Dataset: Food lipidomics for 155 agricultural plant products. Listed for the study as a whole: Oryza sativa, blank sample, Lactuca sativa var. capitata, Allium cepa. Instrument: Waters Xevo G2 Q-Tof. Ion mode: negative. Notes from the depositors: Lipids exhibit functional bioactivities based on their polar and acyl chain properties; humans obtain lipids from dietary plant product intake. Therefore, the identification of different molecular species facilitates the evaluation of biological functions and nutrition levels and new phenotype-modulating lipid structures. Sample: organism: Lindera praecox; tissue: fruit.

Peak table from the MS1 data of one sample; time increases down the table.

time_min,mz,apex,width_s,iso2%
13.26,669.449,1.6e2,3,-
13.27,107.026,1.8e2,4,-
13.27,144.883,2.1e2,3,-
13.28,141.868,3.6e2,2,-
13.28,358.884,1.8e2,2,-
13.28,324.717,2.9e2,2,-
13.29,276.737,3.3e2,2,-
13.29,257.818,1.9e2,2,-
13.29,695.468,5.9e2,4,-
13.29,221.841,5.8e2,1,-
13.31,219.841,3.9e2,2,-
13.31,322.718,2.7e2,1,-
13.32,189.859,2.3e2,2,-
13.32,125.871,1.5e2,3,-
13.32,180.923,2.9e2,1,-
13.33,672.468,3.2e2,2,-
13.33,178.977,4.3e2,2,-
13.33,187.860,3.0e2,2,-
13.33,320.722,2.4e2,2,-
13.34,221.841,2.3e2,2,-
13.34,121.039,1.7e2,9,-
13.34,168.889,1.6e2,5,-
13.35,671.467,4.4e2,4,-
13.35,180.921,3.4e2,3,-
13.35,146.961,2.0e2,2,-
13.35,322.708,2.7e2,2,-
13.36,197.811,2.0e2,2,-
13.36,210.948,3.8e2,2,-
13.36,696.474,2.1e2,2,-
13.37,130.038,1.9e2,1,-
13.37,189.856,1.8e2,2,-
13.37,182.920,2.3e2,1,-
13.37,144.881,1.6e2,2,-
13.38,134.035,2.0e2,3,-
13.38,134.857,2.7e2,2,-
13.38,142.883,2.5e2,2,-
13.38,123.054,1.6e2,3,-
13.39,132.868,4.1e2,5,-
13.39,141.869,1.8e2,2,-
13.39,107.024,2.1e2,2,-
13.40,322.714,3.1e2,3,-
13.40,144.876,1.8e2,3,-
13.40,672.485,2.0e2,3,-
13.41,134.868,2.4e2,3,-
13.41,174.956,2.2e2,3,-
13.41,134.866,5.0e2,2,-
13.41,695.467,3.9e2,4,-
13.41,318.724,1.8e2,2,-
13.41,669.446,1.6e2,3,-
13.42,180.924,3.2e2,3,-
13.43,182.839,1.6e2,3,-
13.43,162.840,1.7e2,4,-
13.44,278.738,1.7e2,3,-
13.44,255.826,4.5e2,2,-
13.44,695.455,2.7e2,1,-
13.44,109.036,4.6e2,3,-
13.44,221.842,2.8e2,1,-
13.45,141.860,2.0e2,2,-
13.46,320.719,3.1e2,5,-
13.46,697.490,2.8e2,2,-
13.46,168.884,2.0e2,2,-
13.46,189.856,1.8e2,4,-
13.47,166.906,5.2e2,2,-
13.47,187.861,3.5e2,4,-
13.47,162.836,1.6e2,4,-
13.47,121.037,1.6e2,4,-
13.48,187.865,3.1e2,2,-
13.48,182.924,1.9e2,2,-
13.48,134.034,2.0e2,2,-
13.49,143.861,2.0e2,2,-
13.49,669.459,1.6e2,6,-
13.49,109.039,6.7e2,3,-
13.50,197.808,1.8e2,3,-
13.50,278.737,2.0e2,2,-
13.50,696.479,1.9e2,2,-
13.51,132.868,4.3e2,2,-
13.51,322.716,2.7e2,1,-
13.51,145.928,1.5e2,2,-
13.51,144.880,2.7e2,4,-
13.52,180.925,3.9e2,3,-
13.52,160.845,1.7e2,2,-
13.52,189.859,2.6e2,4,-
13.53,695.466,5.3e2,2,-
13.53,324.709,3.0e2,2,-
13.54,182.925,2.3e2,2,-
13.54,162.843,4.7e2,1,-
13.54,133.042,1.7e2,3,-
13.54,187.857,1.7e2,2,-
13.55,182.921,1.6e2,3,-
13.55,180.840,6.8e2,2,-
13.55,322.709,3.6e2,2,-
13.55,157.051,1.8e2,2,-
13.56,136.863,4.0e2,3,-
13.56,197.808,3.0e2,5,-
13.56,221.843,3.0e2,2,-
13.56,320.715,2.4e2,6,-
13.57,134.865,5.8e2,16,-
13.57,276.740,1.8e2,4,-
13.57,144.021,1.7e2,2,-
13.58,132.867,5.1e2,9,-
13.58,187.864,2.2e2,4,-
13.58,160.840,2.0e2,3,-
13.59,221.839,5.6e2,3,-
13.59,136.052,1.7e2,4,-
13.60,162.838,3.9e2,2,-
13.60,182.923,4.4e2,2,-
13.60,255.825,1.7e2,3,-
13.60,168.883,1.6e2,5,-
13.60,261.893,1.6e2,2,-
13.61,195.810,3.1e2,2,-
13.62,136.864,2.3e2,3,-
13.62,199.802,1.8e2,3,-
13.63,142.882,2.9e2,1,-
13.64,109.040,5.2e2,2,-
13.64,144.884,1.9e2,6,-
13.65,168.884,3.7e2,2,-
13.65,210.951,3.8e2,6,-
13.65,100.929,2.6e2,2,-
13.66,320.713,4.7e2,1,-
13.67,210.946,3.7e2,3,-
13.68,197.809,3.1e2,3,-
13.68,178.978,2.3e2,1,-
13.68,195.812,2.2e2,2,-
13.68,187.865,2.2e2,2,-
13.68,121.041,1.9e2,3,-
13.70,221.840,3.2e2,3,-
13.70,134.863,4.0e2,3,-
13.70,109.042,3.6e2,2,-
13.71,320.716,3.0e2,4,-
13.71,144.883,2.8e2,3,-
13.71,276.740,2.4e2,2,-
13.72,671.463,5.6e2,3,-
13.73,206.968,1.8e2,2,-
13.73,162.841,1.6e2,4,-
13.73,324.714,3.6e2,2,-
13.74,219.846,5.3e2,3,-
13.75,303.936,3.3e2,2,-
13.75,210.949,4.5e2,2,-
13.75,243.904,2.0e2,2,-
13.75,221.843,4.1e2,5,-
13.76,278.736,2.7e2,5,-
13.76,136.862,2.4e2,1,-
13.76,189.852,2.0e2,2,-
13.76,160.843,1.8e2,3,-
13.77,195.811,2.8e2,2,-
13.77,182.923,2.8e2,2,-
13.77,132.868,4.2e2,7,-
13.78,109.043,3.5e2,2,-
13.78,255.819,2.7e2,2,-
13.80,219.844,4.6e2,3,-
13.80,182.922,2.2e2,1,-
13.80,122.038,2.0e2,3,-
13.80,197.812,2.8e2,2,-
13.80,162.840,2.8e2,4,-
13.80,693.452,1.7e2,2,-
13.81,180.839,7.1e2,7,-
13.82,136.862,2.2e2,1,-
13.82,168.885,1.8e2,2,-
13.82,210.949,3.2e2,1,-
13.82,322.716,3.0e2,3,-
13.83,671.465,4.2e2,7,-
13.85,132.863,5.5e2,3,-
13.85,121.040,1.6e2,3,-
13.85,178.976,4.5e2,1,-
13.86,320.717,3.6e2,3,-
13.86,214.878,2.4e2,1,-
13.87,219.847,6.0e2,5,-
13.87,695.459,2.4e2,4,-
13.87,134.035,1.7e2,3,-
13.88,182.919,3.6e2,2,-
13.88,341.046,2.7e2,2,-
13.88,106.040,1.7e2,1,-
13.89,324.714,1.8e2,3,-
13.89,137.010,1.7e2,1,-
13.89,671.456,6.4e2,3,-
13.90,187.862,3.0e2,2,-
13.90,210.951,6.7e2,2,-
13.90,322.709,4.9e2,2,-
13.90,144.880,2.4e2,2,-
13.91,178.981,2.8e2,3,-
13.91,197.805,2.4e2,4,-
13.91,257.821,1.9e2,2,-
13.92,146.937,2.0e2,1,-
13.92,243.902,1.6e2,2,-
13.92,206.972,2.1e2,3,-
13.92,130.039,1.6e2,3,-
13.93,107.026,1.8e2,3,-
13.94,180.839,6.5e2,4,-
13.94,136.865,2.6e2,2,-
13.94,144.880,1.8e2,2,-
13.95,137.011,2.9e2,2,-
13.95,182.924,2.1e2,4,-
13.95,160.841,2.0e2,2,-
13.95,197.809,3.6e2,6,-
13.95,144.886,1.7e2,2,-
13.96,695.458,5.5e2,1,-
13.97,322.720,2.1e2,2,-
13.97,219.842,4.4e2,1,-
13.97,142.879,2.5e2,2,-
13.97,318.717,4.5e2,1,-
13.97,116.022,2.8e2,2,-
13.98,210.948,2.6e2,2,-
13.98,134.035,1.9e2,3,-
13.98,107.025,2.7e2,1,-
13.99,696.474,1.8e2,2,-
13.99,187.860,3.0e2,4,-
13.99,197.804,2.9e2,2,-
13.99,320.717,3.5e2,3,-
14.00,178.979,3.1e2,1,-
14.00,206.976,2.6e2,1,-
14.01,100.933,1.9e2,3,-
14.01,276.742,1.6e2,2,-
14.01,261.896,3.1e2,1,-
14.01,121.036,2.1e2,2,-
14.02,134.866,5.3e2,2,-
14.02,255.823,2.7e2,2,-
14.02,132.867,2.7e2,2,-
14.02,160.840,2.0e2,2,-
14.03,107.028,1.7e2,2,-
14.03,221.839,4.2e2,3,-
14.04,303.941,2.1e2,2,-
14.04,199.799,1.6e2,3,-
14.05,695.468,2.0e2,3,-
14.05,263.889,1.9e2,2,-
14.06,144.881,1.7e2,2,-
14.06,210.949,5.0e2,2,-
14.07,162.842,2.0e2,5,-
14.07,187.860,4.5e2,2,-
14.08,322.720,4.5e2,1,-
14.08,134.866,4.2e2,2,-
14.09,197.810,6.2e2,1,-
14.09,180.922,3.5e2,2,-
14.09,132.868,3.0e2,7,-
14.09,141.862,3.2e2,2,-
14.09,130.041,2.4e2,1,-
14.10,195.814,2.4e2,4,-
14.11,210.951,4.6e2,4,-
14.11,187.861,2.9e2,1,-
14.11,160.842,2.4e2,2,-
14.11,180.837,5.1e2,3,-
14.11,243.905,1.5e2,3,-
14.12,182.922,3.8e2,1,-
14.12,189.857,2.0e2,2,-
14.12,671.459,3.0e2,2,-
14.12,168.889,2.1e2,3,-
14.13,197.808,2.6e2,3,-
14.13,255.824,2.0e2,2,-
14.13,148.051,1.6e2,3,-
14.14,144.881,3.2e2,1,-
14.14,137.010,2.5e2,2,-
14.16,322.715,6.3e2,3,-
14.16,136.867,2.6e2,2,-
14.16,142.882,2.7e2,3,-
14.17,178.976,3.2e2,3,-
14.17,121.042,2.8e2,1,-
14.17,210.948,2.8e2,2,-
14.17,187.864,2.6e2,3,-
14.17,195.811,2.1e2,3,-
14.17,320.719,2.5e2,2,-
14.17,221.843,4.9e2,3,-
14.17,134.863,4.4e2,11,-
14.17,197.805,2.9e2,4,-
14.18,134.868,3.2e2,2,-
14.18,695.467,2.7e2,5,-
14.19,100.932,2.0e2,4,-
14.19,180.838,5.6e2,2,-
14.19,672.480,1.8e2,4,-
14.19,669.439,1.5e2,2,-
14.19,136.052,1.7e2,2,-
14.20,187.859,4.6e2,2,-
14.20,696.460,2.2e2,1,-
14.20,195.808,1.9e2,3,-
14.20,168.882,1.9e2,3,-
14.21,219.846,6.2e2,14,-
14.21,210.950,3.4e2,5,-
14.21,180.924,2.2e2,3,-
14.21,160.838,1.9e2,3,-
14.22,320.724,1.8e2,2,-
14.22,180.843,4.8e2,2,-
14.22,263.892,4.7e2,1,-
14.22,221.846,4.5e2,3,-
14.22,322.715,4.0e2,2,-
14.22,195.814,2.3e2,2,-
14.22,121.035,3.0e2,2,-
14.22,671.464,2.3e2,3,-
14.25,136.862,4.0e2,2,-
14.25,100.937,3.3e2,1,-
14.25,320.718,3.1e2,2,-
14.25,219.845,4.5e2,3,-
14.26,168.885,2.3e2,8,-
14.26,295.042,2.2e2,2,-
14.26,322.711,2.9e2,1,-
14.26,106.041,1.5e2,5,-
14.27,144.883,2.5e2,1,-
14.27,178.975,2.0e2,2,-
14.27,180.927,3.1e2,1,-
14.27,134.037,1.8e2,5,-
14.28,134.868,3.4e2,6,-
14.28,132.867,2.8e2,2,-
14.30,109.041,5.1e2,3,-
14.30,322.717,3.0e2,3,-
14.30,187.864,2.0e2,4,-
14.31,320.715,4.8e2,2,-
14.31,162.838,3.3e2,6,-
14.31,143.869,2.2e2,3,-
14.31,324.716,1.9e2,2,-
14.31,341.054,1.6e2,1,-
14.32,671.457,1.7e2,2,-
14.32,121.043,1.7e2,3,-
14.32,223.841,1.6e2,2,-
14.33,257.822,2.9e2,2,-
14.33,295.049,1.6e2,2,-
14.34,210.952,5.7e2,1,-
14.34,255.824,1.8e2,3,-
14.34,142.884,1.7e2,3,-
14.35,142.879,2.3e2,2,-
14.36,134.862,3.1e2,3,-
14.36,341.052,2.2e2,3,-
14.36,263.889,2.6e2,2,-
14.37,197.811,3.3e2,3,-
14.37,320.720,2.9e2,3,-
14.37,187.860,2.1e2,2,-
14.38,144.883,2.0e2,2,-
14.38,132.868,3.2e2,4,-
14.38,121.044,2.0e2,2,-
14.38,189.855,1.5e2,2,-
14.39,178.978,2.7e2,1,-
14.39,206.971,2.1e2,3,-
14.39,195.815,2.7e2,2,-
14.39,695.467,1.6e2,3,-
14.40,100.935,4.4e2,3,-
14.40,324.716,3.5e2,2,-
14.40,219.850,4.9e2,3,-
14.41,136.862,3.3e2,2,-
14.41,136.050,2.7e2,2,-
14.41,221.846,6.0e2,2,-
14.41,197.811,4.0e2,2,-
14.42,182.840,1.6e2,2,-
14.42,322.716,4.8e2,4,-
14.42,141.862,3.0e2,2,-
14.42,195.811,2.3e2,2,-
14.42,146.966,1.7e2,2,-
14.43,160.840,2.1e2,2,-
14.43,107.027,1.6e2,3,-
14.43,168.887,3.2e2,2,-
14.43,122.037,1.7e2,4,-
14.44,210.949,5.3e2,2,-
14.44,180.924,2.4e2,2,-
14.44,170.884,2.5e2,1,-
14.45,341.055,1.6e2,3,-
14.46,121.040,2.9e2,2,-
14.46,256.961,2.4e2,2,-
14.46,299.004,3.9e2,2,-
14.46,320.719,3.0e2,2,-
14.46,214.878,1.5e2,2,-
14.47,695.458,2.5e2,2,-
14.47,322.720,4.5e2,1,-
14.48,178.981,2.0e2,1,-
